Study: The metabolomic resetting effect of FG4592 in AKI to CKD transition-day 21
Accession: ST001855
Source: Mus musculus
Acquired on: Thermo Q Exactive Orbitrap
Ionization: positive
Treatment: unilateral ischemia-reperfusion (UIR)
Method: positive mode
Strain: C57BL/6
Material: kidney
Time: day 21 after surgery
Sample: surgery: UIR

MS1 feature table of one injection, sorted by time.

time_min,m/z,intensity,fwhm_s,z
7.54,295.5,7.2e5,6,-
7.54,882.6,6.4e5,6,-
7.54,237.2,3.0e5,20,-
7.54,284.5,2.8e5,6,-
7.54,137.1,2.3e5,20,-
7.57,190.1,1.5e6,6,1
7.57,130.1,5.6e5,26,-
7.57,245.2,5.3e5,9,-
7.57,111.1,5.1e5,8,-
7.57,850.5,3.7e5,8,1
7.57,146.1,3.5e5,9,-
7.57,141.1,2.7e5,12,-
7.57,146.1,2.5e5,8,-
7.57,163.0,2.2e5,81,-
7.57,425.8,1.9e5,6,-
7.57,182.1,1.6e5,19,-
7.59,144.1,7.9e5,6,-
7.59,126.1,5.8e5,9,-
7.59,143.0,5.3e5,228,-
7.59,120.1,4.9e5,30,1
7.59,144.1,4.3e5,6,-
7.59,224.0,3.6e5,9,-
7.59,138.1,3.6e5,8,-
7.59,206.1,3.0e5,20,-
7.59,164.1,1.7e5,14,-
7.59,211.1,1.7e5,26,-
7.62,174.0,1.1e6,9,-
7.62,166.1,1.0e6,48,-
7.62,125.1,2.4e5,40,-
7.62,99.1,2.1e5,6,-
7.62,155.1,1.7e5,15,-
7.64,102.1,8.9e5,6,-
7.64,134.1,6.8e5,6,-
7.64,147.0,6.2e5,6,-
7.64,278.2,6.0e5,6,-
7.64,156.0,5.2e5,12,-
7.64,263.1,4.7e5,9,-
7.64,151.1,4.2e5,12,1
7.64,146.1,4.1e5,6,-
7.64,128.1,3.5e5,7,-
7.64,222.1,2.5e5,5,-
7.64,136.1,2.1e5,7,-
7.64,100.1,2.1e5,15,-
7.67,187.1,3.6e5,26,-
7.67,174.1,3.0e5,6,-
7.67,112.0,2.9e5,26,-
7.67,100.1,2.4e5,21,-
7.67,99.5,2.3e5,9,-
7.67,169.1,2.1e5,11,-
7.67,182.1,1.8e5,15,-
7.69,102.1,1.8e6,9,-
7.69,128.1,8.7e5,11,-
7.69,128.1,2.9e5,6,-
7.69,90.5,2.9e5,9,-
7.69,133.1,2.1e5,11,-
7.69,99.1,2.0e5,6,-
7.72,171.1,3.8e5,8,-
7.72,149.1,2.8e5,12,-
7.72,116.1,1.7e5,12,-
7.74,288.2,2.8e6,4,-
7.74,111.1,5.9e5,11,-
7.74,292.2,5.5e5,15,-
7.74,221.1,3.2e5,14,-
7.74,340.2,2.5e5,9,-
7.74,137.1,2.0e5,12,-
7.74,583.4,1.9e5,23,-
7.77,205.1,2.2e6,23,-
7.77,188.1,1.5e6,6,1
7.77,113.0,1.4e6,6,-
7.77,151.1,4.5e5,12,-
7.77,100.1,3.1e5,6,-
7.77,141.1,1.6e5,20,-
7.79,188.1,7.2e5,8,1
7.79,127.1,5.4e5,6,-
7.79,107.1,5.2e5,14,-
7.79,328.2,3.7e5,6,-
7.79,139.0,3.5e5,5,-
7.79,267.2,2.6e5,9,-
7.79,110.5,2.4e5,9,-
7.79,312.2,2.4e5,8,-
7.82,160.1,6.4e5,6,-
7.82,284.2,4.0e5,5,-
7.82,126.1,3.8e5,6,-
7.82,292.5,3.0e5,11,-
7.82,172.2,2.6e5,19,-
7.82,110.1,2.1e5,45,-
7.82,168.1,1.8e5,31,-
7.85,181.1,1.2e6,5,-
7.85,146.1,3.5e5,12,-
7.85,99.5,2.2e5,9,-
7.85,141.1,2.2e5,8,-
7.87,102.1,1.8e6,5,-
7.87,107.1,6.0e5,11,-
7.87,90.5,3.4e5,13,-
7.87,117.1,2.3e5,17,-
7.90,205.1,2.3e6,37,1
7.90,102.1,1.8e6,11,-
7.90,144.1,8.9e5,8,-
7.90,350.2,7.9e5,6,-
7.90,194.1,7.6e5,28,-
7.90,199.2,6.6e5,55,-
7.90,111.1,5.3e5,8,-
7.90,223.1,4.8e5,8,-
7.90,699.4,4.5e5,8,-
7.90,129.1,4.5e5,32,-
7.90,138.1,4.3e5,8,-
7.90,88.1,3.5e5,9,-
7.90,237.2,3.1e5,19,1
7.90,350.7,3.1e5,6,-
7.90,375.1,3.0e5,6,-
7.90,110.5,2.4e5,31,-
7.90,169.1,2.2e5,23,-
7.90,222.1,1.9e5,11,-
7.92,128.1,8.4e5,34,-
7.92,391.3,7.9e5,156,-
7.92,134.1,4.0e5,8,-
7.92,185.1,2.1e5,37,-
7.92,153.1,1.6e5,31,-
7.92,149.1,1.6e5,28,-
7.95,119.1,2.7e5,28,-
7.95,99.1,2.3e5,28,-
7.95,219.1,1.7e5,9,-
7.98,416.2,2.8e6,11,-
7.98,177.1,2.2e5,6,-
7.98,99.5,1.8e5,6,-
7.98,252.1,1.7e5,11,-
7.98,170.1,1.6e5,35,-
7.98,313.1,1.6e5,9,-
8.00,144.1,8.9e5,20,-
8.00,100.1,2.9e5,28,-
8.00,152.1,2.6e5,100,-
8.00,157.0,2.6e5,14,-
8.00,191.1,2.5e5,43,-
8.00,125.1,2.1e5,17,-
8.03,137.0,2.9e6,40,-
8.03,116.1,1.3e6,32,-
8.03,102.1,7.8e5,6,1
8.03,146.1,3.7e5,14,1
8.03,90.5,3.6e5,15,-
8.03,237.2,3.4e5,20,-
8.03,187.1,3.1e5,15,-
8.03,141.1,2.6e5,12,-
8.03,991.6,2.0e5,6,-
8.03,122.1,1.9e5,12,-
8.03,134.1,1.7e5,25,-
8.05,120.1,5.1e5,38,-
8.05,111.1,5.0e5,9,-
8.05,235.2,4.1e5,6,-
8.05,991.7,2.9e5,12,-
8.05,136.1,2.5e5,14,-
8.05,302.2,2.2e5,7,-
8.05,881.6,1.7e5,6,-
8.05,932.4,1.6e5,9,1
8.08,933.3,2.4e5,20,-
8.08,99.5,2.3e5,11,-
8.08,133.1,2.1e5,7,-
8.10,123.1,1.2e6,9,-
8.10,258.1,8.1e5,6,-
8.10,144.1,7.4e5,9,-
8.10,171.1,3.9e5,40,-
8.10,139.0,3.8e5,25,-
8.10,991.6,2.6e5,14,-
8.10,933.3,2.1e5,15,-
8.10,835.4,1.8e5,11,-
8.10,228.2,1.7e5,17,-
8.10,100.1,1.7e5,15,-
8.13,116.1,1.4e6,11,-
8.13,162.1,5.2e5,6,-
8.13,148.1,2.0e5,18,-
8.15,111.1,2.4e6,5,1
8.15,183.0,1.4e6,307,1
8.15,224.1,1.3e6,15,1
8.15,194.1,9.3e5,25,-
8.15,221.1,6.8e5,11,-
8.15,249.1,3.6e5,35,-
8.15,222.1,3.6e5,40,-
8.15,238.1,3.4e5,6,-
8.15,193.1,2.3e5,12,-
8.15,933.4,1.9e5,15,-
8.15,153.1,1.6e5,22,-
8.18,169.1,2.2e5,11,-
8.20,316.2,1.4e6,5,-
8.20,102.1,7.6e5,6,1
8.20,154.0,2.2e5,12,-
8.20,259.1,1.7e5,9,-
8.20,139.1,1.6e5,26,-
8.23,171.1,2.2e6,14,1
8.23,172.1,1.8e6,5,1
8.23,170.1,1.5e6,5,-
8.23,288.2,8.1e5,8,-
8.23,188.1,8.1e5,6,-
8.23,240.2,7.1e5,5,-
8.23,199.2,5.5e5,23,1
8.23,141.1,2.9e5,14,-
8.23,191.1,2.4e5,19,-
8.23,125.1,2.0e5,39,-
8.23,137.1,2.0e5,12,-
8.23,153.1,2.0e5,8,-
8.23,117.1,1.9e5,11,-
8.25,144.1,9.3e5,20,-
8.25,210.1,9.2e5,6,-
8.25,124.0,7.0e5,350,-
8.25,142.1,6.0e5,8,-
8.25,167.0,4.8e5,71,-
8.25,233.2,4.2e5,6,-
8.25,128.1,3.9e5,9,-
8.25,160.1,3.0e5,16,1
8.25,98.1,2.6e5,58,-
8.25,100.1,1.8e5,20,-
8.28,332.9,1.4e6,6,-
8.28,333.2,8.6e5,6,-
8.28,170.1,5.3e5,9,-
8.28,139.0,4.6e5,28,1
8.28,172.1,3.7e5,9,-
8.28,129.1,3.7e5,9,-
8.28,187.1,2.9e5,15,-
8.28,169.1,2.0e5,16,-
8.31,223.1,4.2e5,9,-
8.31,498.8,3.3e5,6,-
8.31,157.0,2.5e5,9,-
8.31,179.1,1.9e5,9,-
8.33,123.1,1.1e6,8,-
8.33,146.1,5.1e5,26,-
8.33,592.4,3.3e5,9,-
8.33,224.1,2.8e5,5,-
8.33,192.1,2.7e5,6,-
8.33,168.1,1.7e5,14,-
8.36,301.1,1.1e6,13,-
8.36,136.1,8.3e5,35,-
8.36,127.1,6.6e5,9,-
8.36,195.1,6.5e5,5,-
8.36,120.1,5.2e5,28,-
8.36,132.1,4.5e5,23,-
8.36,176.1,2.6e5,8,-
8.36,151.1,2.5e5,9,-
8.36,133.1,2.2e5,25,-
8.36,99.1,2.1e5,13,-
8.36,139.1,1.9e5,8,-
8.39,107.1,5.3e5,14,-
8.39,129.1,3.9e5,222,-
8.39,141.1,2.6e5,9,-
8.39,154.1,1.9e5,14,-
8.39,137.1,1.9e5,12,-
8.39,163.0,1.8e5,38,-
8.39,91.1,1.6e5,9,-
8.41,211.1,4.5e5,6,-
8.41,99.5,2.1e5,20,-
8.44,113.0,1.4e6,16,-
8.44,128.1,8.2e5,20,-
8.44,151.1,4.6e5,17,-
8.44,237.2,3.2e5,14,-
8.44,110.5,2.8e5,18,-
8.46,224.1,7.6e5,38,1
8.46,199.2,4.9e5,12,-
8.46,144.1,4.5e5,15,-
8.46,171.1,3.3e5,6,-
8.46,119.1,2.6e5,93,-
8.46,160.1,2.4e5,35,-
8.46,216.1,2.0e5,6,-
8.49,205.1,2.2e6,29,-
8.49,194.1,7.0e5,21,-
8.49,129.1,3.6e5,21,-
8.49,125.1,2.0e5,14,-
8.51,127.0,1.1e6,272,1
8.51,128.1,8.0e5,14,-
8.51,126.1,6.3e5,332,-
8.51,151.1,4.2e5,6,-
8.51,138.1,3.3e5,5,-
8.51,157.0,3.1e5,11,-
8.54,713.4,1.9e6,5,-
8.54,357.7,1.5e6,5,-
8.54,113.0,1.5e6,12,-
8.54,90.5,2.9e5,14,-
8.54,230.1,2.4e5,6,-
8.54,715.4,2.1e5,5,-
8.54,154.1,1.9e5,17,-
8.54,320.7,1.6e5,12,-
8.56,137.0,2.4e6,15,1
8.56,301.1,1.2e6,15,-
8.56,144.1,9.0e5,19,-
8.56,186.1,3.0e5,6,-
8.59,204.1,2.6e5,8,-
8.59,117.1,2.0e5,34,-
8.59,195.1,1.9e5,21,-
8.59,181.1,1.8e5,15,-
8.59,168.1,1.7e5,29,-
8.61,107.1,4.7e5,6,-
8.61,212.1,2.4e5,11,-
8.61,99.1,2.2e5,24,-
8.61,141.1,1.7e5,11,-
8.64,151.1,5.0e5,14,-
8.64,223.1,4.7e5,11,-
8.64,169.1,2.2e5,18,-
8.64,154.0,2.0e5,18,-
8.64,137.1,1.7e5,14,-
8.66,316.2,2.1e6,6,1
8.66,199.2,5.3e5,34,-
8.66,111.1,4.9e5,20,-
8.69,90.5,3.2e5,11,-
8.69,191.0,2.5e5,15,-
8.72,193.0,4.7e5,191,-
8.72,132.1,3.9e5,12,-
8.72,100.1,2.3e5,15,-
8.72,122.1,1.7e5,28,-
8.72,650.9,1.7e5,15,-
8.74,244.1,2.0e6,6,1
8.74,186.1,7.2e5,6,-
8.74,226.1,7.0e5,6,1
8.74,139.0,4.8e5,12,-
8.74,211.1,3.7e5,8,-
8.74,266.1,2.5e5,5,-
8.74,304.2,2.2e5,9,-
8.74,155.1,1.7e5,11,-
8.74,153.1,1.7e5,43,-
8.77,233.1,1.7e6,5,-
8.77,130.1,7.1e5,6,-
8.77,194.1,4.5e5,8,-
8.77,169.1,2.1e5,9,-
8.79,172.1,1.5e6,11,1
8.79,696.4,6.2e5,6,-
8.79,84.1,3.7e5,11,-
8.79,217.2,3.1e5,9,-
8.79,91.1,3.1e5,8,-
8.79,181.1,3.1e5,6,-
8.79,155.1,2.7e5,11,-
8.79,769.0,1.9e5,9,-
8.79,140.1,1.6e5,8,-
8.82,130.1,4.1e5,6,-
8.82,90.5,3.0e5,7,-
8.82,119.1,2.7e5,58,-
8.82,99.5,2.1e5,20,-
8.82,163.0,1.7e5,11,-
8.84,301.1,1.2e6,15,-
8.84,128.1,8.8e5,38,-
8.84,114.1,4.6e5,69,-
8.84,114.1,4.4e5,123,-
8.84,215.2,3.4e5,6,-
8.84,140.1,2.3e5,49,-
8.84,705.2,2.1e5,17,-
8.84,125.1,2.1e5,44,-
8.84,199.0,2.1e5,248,-
8.84,705.3,2.0e5,14,-
8.84,746.2,1.9e5,6,-
8.84,705.0,1.8e5,9,-
8.87,171.1,2.3e6,18,-
8.87,102.1,1.9e6,57,-
8.87,123.1,1.3e6,38,-
8.87,130.1,6.1e5,47,-
8.87,174.1,4.8e5,6,-
8.87,198.1,3.9e5,11,-
8.87,128.1,3.5e5,7,-
8.87,140.0,2.7e5,75,-
8.87,133.1,2.2e5,12,-
8.87,705.3,1.6e5,8,-
8.90,200.0,9.2e5,6,-
8.90,167.0,4.9e5,61,-
8.90,154.1,2.3e5,11,-
8.90,100.1,2.0e5,17,-
8.90,122.1,1.8e5,26,-
8.90,134.1,1.6e5,38,-
8.92,137.0,2.6e6,32,-
8.92,379.2,9.2e5,8,-
8.92,194.1,6.5e5,9,-
8.92,199.2,5.2e5,11,1
8.92,101.1,4.3e5,92,-
8.92,171.1,3.7e5,9,-
8.92,141.1,3.3e5,24,-
8.92,206.1,3.2e5,23,-
8.92,168.1,2.0e5,20,-
8.92,120.0,1.7e5,12,-
8.92,230.1,1.7e5,6,-
8.95,107.1,4.8e5,18,-
8.95,139.0,4.7e5,30,-
8.97,113.0,1.4e6,7,-
8.97,111.0,1.1e6,284,-
8.97,146.1,4.1e5,71,-
8.97,140.0,2.4e5,6,-
8.97,226.1,2.3e5,9,-
8.97,746.5,1.6e5,20,-
9.00,132.1,3.0e6,11,-
9.00,182.2,2.8e6,6,-
9.00,136.1,7.9e5,12,-
9.00,114.1,5.0e5,66,-
9.00,111.1,4.6e5,8,-
9.00,112.0,3.3e5,77,-
9.00,153.1,1.8e5,178,-
9.00,153.1,1.8e5,11,-
9.02,113.0,1.5e6,29,-
9.02,175.2,1.4e6,5,-
9.02,194.1,6.4e5,15,-
9.02,151.1,4.8e5,27,-
9.02,187.1,3.3e5,21,-
9.02,128.1,3.3e5,20,-
9.02,692.1,1.7e5,17,-
9.05,130.2,1.6e6,6,1
9.05,301.1,1.1e6,20,-
9.05,692.2,2.1e5,14,-
9.07,174.1,9.4e5,6,1
9.07,101.1,4.4e5,9,-
9.07,138.1,3.7e5,8,-
